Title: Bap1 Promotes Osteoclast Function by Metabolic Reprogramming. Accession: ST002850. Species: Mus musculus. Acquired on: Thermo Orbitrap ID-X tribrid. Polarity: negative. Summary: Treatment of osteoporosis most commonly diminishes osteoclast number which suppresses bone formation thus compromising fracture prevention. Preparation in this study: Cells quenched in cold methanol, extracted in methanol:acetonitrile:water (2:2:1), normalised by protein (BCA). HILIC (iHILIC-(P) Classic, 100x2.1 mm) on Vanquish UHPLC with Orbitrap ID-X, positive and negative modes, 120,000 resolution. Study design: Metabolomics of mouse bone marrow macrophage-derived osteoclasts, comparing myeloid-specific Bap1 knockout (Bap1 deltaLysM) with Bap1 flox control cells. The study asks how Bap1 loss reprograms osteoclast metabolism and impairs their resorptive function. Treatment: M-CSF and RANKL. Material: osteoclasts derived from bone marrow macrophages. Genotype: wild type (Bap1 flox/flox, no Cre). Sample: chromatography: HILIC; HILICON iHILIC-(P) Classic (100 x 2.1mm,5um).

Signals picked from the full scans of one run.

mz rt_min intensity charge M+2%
500.826 11.89 1.6e4 - -
500.823 11.89 1.5e4 - -
604.804 11.89 1.3e4 - -
309.894 11.89 1.2e4 - -
376.371 11.89 9.1e3 - -
668.767 11.89 8.8e3 - -
524.807 11.89 8.5e3 - -
409.357 11.89 8.2e3 - -
356.374 11.89 7.3e3 - -
372.878 11.89 7.0e3 - -
359.870 11.89 6.7e3 - -
96.978 11.89 6.3e3 - -
166.963 11.89 4.8e3 - -
394.879 11.89 3.8e3 - -
284.898 11.92 5.4e4 - -
432.873 11.92 5.0e4 - -
522.803 11.92 3.9e4 - -
363.859 11.92 3.8e4 - -
498.844 11.92 3.5e4 - -
498.847 11.92 3.0e4 - -
383.856 11.92 2.7e4 1 -
272.901 11.92 2.6e4 - -
562.794 11.92 2.6e4 - -
644.747 11.92 2.3e4 - -
424.827 11.92 2.2e4 1 -
514.818 11.92 2.1e4 - -
312.893 11.92 2.0e4 - -
368.919 11.92 1.9e4 - -
260.937 11.92 1.4e4 - -
269.901 11.92 1.4e4 - -
408.913 11.92 1.3e4 - -
187.934 11.92 1.3e4 - -
554.813 11.92 1.2e4 - -
293.899 11.92 1.2e4 - -
378.864 11.92 1.1e4 - -
302.948 11.92 1.1e4 - -
264.934 11.92 1.0e4 - -
474.883 11.92 9.7e3 - -
218.927 11.92 9.2e3 - -
516.795 11.92 9.1e3 - -
328.907 11.92 7.6e3 - -
434.813 11.92 7.2e3 - -
644.800 11.92 5.3e3 - -
354.904 11.92 5.0e3 - -
134.973 11.92 5.0e3 - -
290.894 11.92 5.0e3 - -
477.811 11.92 4.9e3 - -
766.674 11.92 4.3e3 - -
450.846 11.92 3.8e3 - -
288.896 11.95 5.5e4 - -
424.830 11.95 3.1e4 1 -
472.808 11.95 3.1e4 - -
538.783 11.95 2.9e4 - -
538.777 11.95 2.6e4 - -
448.846 11.95 2.6e4 - -
266.914 11.95 2.2e4 - -
206.929 11.95 2.1e4 - -
578.774 11.95 1.9e4 - -
371.847 11.95 1.7e4 - -
144.954 11.95 1.7e4 - -
644.738 11.95 1.4e4 - -
180.932 11.95 1.3e4 - -
554.756 11.95 1.2e4 - -
196.983 11.95 1.2e4 - -
368.842 11.95 1.2e4 - -
371.875 11.95 1.1e4 - -
750.701 11.95 1.1e4 - -
391.842 11.95 9.9e3 - -
516.801 11.95 9.4e3 - -
242.953 11.95 9.3e3 - -
203.929 11.95 9.1e3 - -
750.712 11.95 9.0e3 - -
198.963 11.95 8.4e3 - -
532.775 11.95 7.4e3 - -
530.796 11.95 7.2e3 - -
253.906 11.95 6.9e3 - -
384.893 11.95 6.7e3 - -
370.899 11.95 6.4e3 - -
464.818 11.95 6.0e3 - -
379.833 11.95 5.7e3 - -
394.839 11.95 5.2e3 - -
646.742 11.95 5.1e3 - -
344.881 11.95 4.9e3 - -
160.953 11.95 4.8e3 - -
446.822 11.95 3.3e3 - -
302.890 11.98 4.4e4 - -
342.883 11.98 3.7e4 - -
222.885 11.98 2.6e4 - -
194.908 11.98 2.6e4 - -
448.791 11.98 2.0e4 - -
304.870 11.98 1.9e4 - -
244.932 11.98 1.9e4 - -
448.849 11.98 1.7e4 - -
328.850 11.98 1.5e4 - -
200.942 11.98 1.3e4 - -
578.767 11.98 1.3e4 - -
554.749 11.98 1.2e4 - -
140.940 11.98 1.2e4 - -
156.991 11.98 9.2e3 - -
554.807 11.98 9.1e3 - -
222.943 11.98 9.0e3 - -
488.785 11.98 8.1e3 - -
282.888 11.98 8.0e3 - -
260.906 11.98 7.4e3 - -
594.749 11.98 7.2e3 - -
660.712 11.98 6.9e3 - -
139.975 11.98 6.8e3 - -
594.741 11.98 6.1e3 - -
358.856 11.98 5.9e3 - -
114.936 11.98 5.9e3 - -
304.889 11.98 5.8e3 - -
285.933 11.98 5.2e3 - -
156.952 11.98 2.8e3 - -
474.808 11.98 2.7e3 - -
386.873 11.98 2.7e3 - -
72.970 12.00 5.6e4 - -
114.980 12.00 4.8e4 - -
198.905 12.00 3.7e4 - -
162.947 12.00 3.5e4 - -
95.986 12.00 3.0e4 - -
166.936 12.00 2.9e4 - -
342.825 12.00 2.7e4 - -
276.854 12.00 2.4e4 - -
382.818 12.00 2.3e4 - -
163.937 12.00 1.1e4 - -
236.919 12.00 9.4e3 - -
464.823 12.00 6.4e3 - -
300.872 12.00 5.8e3 - -
288.875 12.00 5.3e3 - -
384.816 12.00 5.3e3 - -
325.868 12.00 4.6e3 - -
450.790 12.00 4.1e3 - -
238.859 12.00 4.0e3 - -
309.873 12.00 3.9e3 - -
485.799 12.00 3.6e3 - -
540.782 12.00 3.3e3 - -
179.968 12.00 3.1e3 - -
84.991 12.03 3.0e4 - -
100.965 12.03 1.2e4 - -
196.926 12.03 9.7e3 - -
464.761 12.03 6.5e3 - -
320.843 12.03 6.1e3 - -
344.823 12.03 5.7e3 - -
318.864 12.03 5.3e3 - -
570.730 12.03 4.0e3 - -
278.852 12.03 3.9e3 - -
424.884 12.03 3.8e3 - -
196.906 12.03 3.4e3 - -
570.788 12.03 3.4e3 - -
450.785 12.03 3.3e3 - -
236.861 12.06 1.9e4 - -
448.788 12.06 1.7e4 - -
161.953 12.06 1.1e4 - -
154.915 12.06 1.0e4 - -
274.887 12.06 8.8e3 - -
464.765 12.06 5.3e3 - -
398.792 12.06 3.7e3 - -
116.978 12.06 3.4e3 - -
290.861 12.06 3.1e3 - -
160.953 12.12 4.4e3 - -
74.968 12.12 2.5e3 - -
116.962 12.15 3.5e3 - -
122.970 12.15 2.1e3 - -
234.895 12.18 3.7e3 - -
162.947 12.21 1.9e4 - -
125.899 12.21 5.8e3 - -
130.041 12.21 2.2e3 - -
214.911 12.21 1.9e3 - -
212.913 12.25 2.4e4 - -
118.958 12.28 1.9e4 - -
125.900 12.28 7.1e3 - -
127.897 12.28 2.8e3 - -
121.041 12.31 1.6e4 - -
123.902 12.31 1.6e4 - -
101.024 12.34 1.3e4 - -
82.041 12.34 1.1e4 - -
95.980 12.34 9.7e3 - -
97.041 12.34 9.1e3 - -
96.978 12.34 5.5e3 - -
174.962 12.34 3.7e3 - -
156.949 12.34 3.5e3 - -
145.052 12.34 1.6e3 - -
121.041 12.41 1.8e4 - -
156.944 12.41 6.5e3 - -
130.087 12.44 2.1e4 - -
135.045 12.44 9.8e3 - -
94.993 12.44 8.8e3 - -
172.063 12.44 2.0e3 - -
91.040 12.47 1.5e4 - -
93.019 12.47 4.6e3 - -
78.959 12.47 3.6e3 - -
446.823 12.47 1.7e3 - -
112.052 12.53 2.1e4 - -
174.961 12.57 6.3e3 - -
96.977 12.57 5.8e3 - -
94.982 12.57 5.7e3 - -
91.023 12.57 5.4e3 - -
91.024 12.57 4.1e3 - -
133.052 12.57 1.8e3 - -
258.913 12.60 1.1e4 - -
324.885 12.63 2.6e3 - -
298.906 12.63 2.3e3 - -
340.916 12.63 2.2e3 - -
364.877 12.63 1.8e3 - -
107.934 12.66 3.9e3 - -
94.993 12.69 1.2e4 - -
91.030 12.69 1.2e4 1 -
123.902 12.76 1.2e4 - -
116.928 12.76 1.1e4 - -
114.936 12.76 4.2e3 - -
78.959 12.76 4.2e3 - -
135.045 12.79 9.0e3 - -
93.019 12.79 3.7e3 - -
155.002 12.82 1.3e4 - -
80.965 12.85 7.3e3 - -
121.041 12.89 1.9e4 - -
636.794 12.89 1.6e3 - -
91.030 12.92 1.3e4 - -
88.004 12.92 7.4e3 - -
238.892 12.92 2.4e3 - -
432.841 12.92 2.1e3 - -
87.009 12.95 1.7e4 - -
143.035 12.95 4.6e3 - -
592.830 12.95 2.2e3 - -
156.942 12.95 2.2e3 - -
334.896 12.95 1.9e3 - -
83.025 12.98 3.4e4 - -
130.087 12.98 2.1e4 - -
82.041 12.98 1.1e4 - -
135.045 12.98 1.0e4 - -
113.036 12.98 8.5e3 - -
141.021 12.98 4.3e3 - -
78.959 12.98 3.2e3 - -
116.928 13.01 1.4e4 - -
93.019 13.01 4.3e3 - -
87.004 13.01 2.3e3 - -
172.063 13.01 1.8e3 - -
101.024 13.05 1.8e4 - -
127.015 13.05 7.5e3 - -
123.902 13.08 1.4e4 - -
114.936 13.08 4.5e3 - -
91.030 13.11 1.2e4 - -
147.946 13.11 2.5e3 - -
100.986 13.14 4.0e4 - -
166.054 13.14 1.2e4 - -
147.030 13.14 2.2e3 - -
87.009 13.17 1.7e4 - -
80.965 13.21 7.4e3 - -
82.030 13.24 6.6e3 - -
156.950 13.24 1.6e3 - -
196.939 13.27 4.2e4 - -
93.009 13.27 3.6e4 - -
112.052 13.27 2.1e4 - -
121.041 13.27 1.7e4 - -
91.040 13.27 1.7e4 - -
73.029 13.27 5.7e3 - -
133.052 13.27 2.0e3 - -
214.833 13.27 1.8e3 - -
134.047 13.30 1.7e4 - -
124.040 13.30 9.3e3 - -
86.975 13.30 6.6e3 - -
120.057 13.30 3.6e3 - -
151.061 13.30 2.2e3 - -
438.849 13.30 1.8e3 - -
94.993 13.37 1.7e4 - -
78.959 13.37 3.1e3 - -
88.040 13.40 2.3e4 - -
93.019 13.40 4.3e3 - -
113.024 13.40 4.1e3 - -
74.025 13.46 2.1e4 - -
111.020 13.46 9.9e3 - -
116.934 13.46 2.5e3 - -
147.030 13.46 2.3e3 - -
89.024 13.53 3.5e4 - -
75.009 13.53 2.4e4 - -
101.024 13.53 1.9e4 - -
91.030 13.53 1.3e4 - -
78.959 13.56 3.9e3 - -
212.835 13.56 2.1e3 - -
173.497 13.59 4.3e3 - -
93.019 13.62 4.6e3 - -
114.936 13.62 4.3e3 - -
99.020 13.66 2.3e4 - -
123.902 13.66 1.3e4 - -
166.054 13.66 1.1e4 - -
88.004 13.66 8.3e3 - -
194.869 13.66 1.9e3 - -
130.087 13.69 2.1e4 - -
101.024 13.69 1.6e4 - -
121.041 13.72 1.7e4 - -
113.036 13.72 9.0e3 - -
96.977 13.72 4.9e3 - -
130.041 13.72 3.0e3 - -
221.155 13.72 2.3e3 - -
144.057 13.72 1.7e3 - -
147.030 13.75 2.6e3 - -
196.939 13.78 4.2e4 - -
112.052 13.78 2.2e4 - -
135.045 13.78 1.2e4 - -
105.936 13.78 8.8e3 - -
114.936 13.78 4.7e3 - -
145.051 13.78 2.8e3 - -
99.009 13.78 1.6e3 - -
130.087 13.82 2.0e4 - -
155.002 13.82 1.4e4 - -
112.986 13.85 3.8e4 - -
91.021 13.85 5.7e3 - -
173.496 13.85 4.4e3 - -
255.230 13.85 3.7e3 - -
156.944 13.88 8.4e3 - -
89.025 13.92 3.8e4 - -
116.929 13.92 1.3e4 - -
96.978 13.92 4.7e3 - -
174.952 13.92 2.1e3 - -
86.975 13.95 4.8e3 - -
83.025 13.98 3.8e4 - -
128.035 13.98 3.0e4 - -
74.025 13.98 2.3e4 - -
130.087 13.98 2.1e4 - -
91.040 13.98 1.6e4 - -
155.002 13.98 1.3e4 - -
102.056 13.98 6.3e3 - -
396.861 13.98 2.4e3 - -
133.052 13.98 1.7e3 - -
256.918 14.01 2.5e3 - -
172.063 14.01 1.8e3 - -
116.928 14.05 1.2e4 - -
78.959 14.08 2.9e3 - -
156.942 14.11 1.8e3 - -
93.019 14.14 3.8e3 - -
117.004 14.14 3.2e3 - -
83.025 14.17 4.1e4 - -
112.052 14.17 2.0e4 - -
111.020 14.21 9.2e3 - -
151.061 14.21 3.6e3 - -
101.025 14.24 1.9e4 - -
135.045 14.24 1.2e4 - -
93.019 14.27 3.3e3 - -
78.959 14.30 2.7e3 - -
114.936 14.34 2.0e3 - -
196.939 14.37 3.6e4 - -
94.993 14.37 3.1e4 - -
128.035 14.37 2.9e4 - -
144.975 14.37 1.9e4 - -
116.928 14.37 1.3e4 - -
88.004 14.37 8.4e3 - -
121.041 14.40 1.8e4 - -
155.002 14.40 1.4e4 - -
97.041 14.40 9.9e3 - -
109.041 14.40 9.3e3 - -
133.052 14.40 2.2e3 - -
91.040 14.43 1.6e4 - -
82.030 14.43 6.7e3 - -
83.025 14.47 4.1e4 - -
80.965 14.47 8.7e3 - -
148.040 14.50 1.1e4 - -
106.041 14.50 6.9e3 - -
112.052 14.53 2.0e4 1 -
121.041 14.56 1.7e4 - -
91.030 14.56 1.1e4 - -
96.977 14.56 4.6e3 - -
114.936 14.56 2.6e3 - -
115.051 14.66 1.4e4 1 -
148.040 14.66 1.4e4 - -
82.041 14.66 1.3e4 - -
97.041 14.66 1.1e4 - -
100.040 14.66 8.7e3 - -
92.025 14.66 6.6e3 - -
110.025 14.66 5.7e3 - -
156.949 14.66 4.1e3 - -
128.035 14.70 2.9e4 - -
121.029 14.70 1.1e4 - -
126.905 14.70 1.1e4 - -
196.939 14.73 3.1e4 - -
91.030 14.73 1.1e4 - -
80.965 14.73 1.0e4 - -
173.497 14.73 4.1e3 - -
122.036 14.73 2.6e3 - -
100.986 14.76 2.8e4 - -
87.009 14.76 1.9e4 - -
130.087 14.76 1.9e4 - -
116.035 14.76 1.2e4 - -
113.036 14.76 9.8e3 - -
155.002 14.79 1.2e4 - -
124.040 14.79 9.5e3 1 -
93.019 14.79 4.4e3 - -
159.066 14.79 3.2e3 - -
166.062 14.79 1.6e3 - -
111.020 14.83 8.7e3 - -
133.052 14.86 2.0e3 - -
91.030 14.89 1.1e4 - -
96.977 14.95 4.8e3 - -
91.040 14.99 1.7e4 - -
115.051 14.99 1.1e4 - -
109.041 14.99 9.2e3 - -
86.975 14.99 4.8e3 - -
116.035 15.02 1.4e4 1 -
166.054 15.02 1.3e4 - -
124.040 15.02 9.4e3 - -
173.496 15.02 4.5e3 - -
